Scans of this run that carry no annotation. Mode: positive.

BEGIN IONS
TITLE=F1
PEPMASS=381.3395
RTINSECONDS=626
102.020 51
116.058 48
126.034 52
153.807 52
184.890 52
195.111 51
225.054 54
243.946 100
282.316 63
312.327 51
316.285 56
340.746 62
342.740 69
374.727 48
END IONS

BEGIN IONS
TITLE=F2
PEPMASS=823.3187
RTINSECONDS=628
469.380 41
481.576 27
723.479 24
786.536 33
786.788 35
787.274 36
808.797 32
819.359 28
820.065 31
820.487 30
820.571 39
821.519 27
821.797 44
823.309 100
END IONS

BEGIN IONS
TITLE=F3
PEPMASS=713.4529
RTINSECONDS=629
182.072 30
226.955 37
296.256 27
335.240 29
357.210 39
538.835 23
645.520 79
646.401 27
685.402 100
686.419 34
695.432 61
710.469 31
711.433 28
711.487 24
END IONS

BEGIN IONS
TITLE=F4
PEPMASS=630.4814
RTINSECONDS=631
118.122 63
122.096 32
137.080 21
182.077 91
296.261 37
297.266 29
318.239 49
336.247 100
367.235 27
430.299 64
431.295 27
432.307 100
433.308 28
628.461 66
END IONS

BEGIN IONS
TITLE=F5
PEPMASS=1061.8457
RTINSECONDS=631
334.237 11
335.236 4
534.413 100
535.419 45
536.419 7
550.396 56
551.398 24
552.396 13
553.391 3
653.484 4
END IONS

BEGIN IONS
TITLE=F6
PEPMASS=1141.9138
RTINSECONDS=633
137.085 10
182.076 25
183.083 9
336.251 21
337.257 8
360.246 8
432.312 22
534.410 100
535.416 44
536.416 15
628.458 24
629.455 13
630.468 44
631.474 26
END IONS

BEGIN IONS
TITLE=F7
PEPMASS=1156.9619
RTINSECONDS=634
252.104 3
347.216 4
534.168 4
534.413 100
535.415 27
536.412 8
642.462 7
643.496 5
644.503 8
645.505 8
646.494 4
647.507 11
648.491 6
652.448 4
END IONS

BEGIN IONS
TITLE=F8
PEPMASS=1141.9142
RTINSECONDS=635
182.080 25
226.953 14
318.242 14
336.247 15
337.255 10
432.305 14
534.414 100
535.419 34
536.423 17
628.456 19
629.463 12
630.469 52
631.474 27
632.478 12
END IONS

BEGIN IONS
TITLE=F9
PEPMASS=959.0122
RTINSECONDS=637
100.121 9
226.954 9
233.183 9
288.695 9
323.195 9
360.253 9
448.402 9
481.038 9
534.416 100
535.417 43
536.415 17
645.497 12
781.578 9
935.994 11
END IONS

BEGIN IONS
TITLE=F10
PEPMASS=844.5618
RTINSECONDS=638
179.117 7
233.171 7
405.220 8
503.243 16
504.245 15
532.429 11
534.414 100
535.410 35
555.359 11
565.240 45
566.246 9
568.379 8
786.778 8
823.934 8
END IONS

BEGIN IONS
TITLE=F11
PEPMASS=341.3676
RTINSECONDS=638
95.088 40
102.089 38
129.071 49
130.155 43
131.159 32
228.229 36
229.234 35
254.245 36
284.294 100
285.295 71
286.296 36
327.857 38
339.213 35
339.350 63
END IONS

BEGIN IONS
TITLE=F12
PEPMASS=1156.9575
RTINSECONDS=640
505.121 3
534.412 100
535.416 23
536.425 11
642.432 3
642.468 7
643.454 8
643.489 8
644.500 6
645.512 7
647.488 4
660.501 3
END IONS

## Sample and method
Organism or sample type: Cyanobacteria
MS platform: maXis
Study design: A collection of cyanobacterial samples (plate 31) analysed by LC-MS/MS on a maXis instrument for GNPS molecular networking. Runs are fractions or extracts of different cyanobacterial strains, with no designed comparison between conditions.
Method: maXis instrument
Project: Cyanobacterial collection Plate31
Repository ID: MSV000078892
